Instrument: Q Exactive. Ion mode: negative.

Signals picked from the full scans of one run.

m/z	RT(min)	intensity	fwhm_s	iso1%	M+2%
378.037	5.44	9.3e4	20	-	-
389.053	5.45	4.4e5	19	-	-
379.033	5.45	3.5e5	58	-	-
376.070	5.45	2.9e5	3	-	-
420.060	5.45	2.2e5	3	-	-
191.011	5.45	1.4e5	19	-	-
389.065	5.45	1.3e5	3	-	-
388.070	5.45	1.3e5	3	-	-
125.047	5.45	1.3e5	19	-	-
318.065	5.45	1.2e5	3	-	-
422.076	5.45	1.0e5	4	-	-
404.065	5.45	9.9e4	55	-	-
173.027	5.45	8.3e4	49	-	-
305.069	5.45	8.2e4	6	-	-
113.036	5.45	8.1e4	66	-	-
375.074	5.45	7.8e4	6	-	-
378.049	5.45	7.5e4	6	-	-
143.035	5.45	6.4e4	7	-	-
406.068	5.45	6.1e4	4	-	-
348.075	5.45	6.0e4	6	-	-
335.080	5.45	5.7e4	9	-	-
439.055	5.45	5.6e4	4	-	-
127.999	5.45	5.5e4	43	-	-
174.041	5.47	6.4e4	57	-	-
129.024	5.50	1.4e5	19	-	-
244.047	5.50	1.1e5	31	-	-
190.949	5.52	7.9e4	9	-	-
153.067	5.52	4.9e4	6	-	-
137.025	5.55	5.4e4	66	-	-
113.024	5.60	6.1e4	43	-	-
72.993	5.62	4.1e5	64	-	-
111.020	5.62	2.4e5	39	-	-
293.998	5.62	9.1e4	57	-	-
374.055	5.62	5.5e4	27	-	-
96.009	5.62	5.0e4	10	-	-
336.047	5.64	6.8e4	35	-	-
87.009	5.65	6.4e5	19	-	-
171.041	5.65	1.9e5	18	-	-
391.054	5.65	1.1e5	8	-	-
191.009	5.67	2.4e5	38	-	-
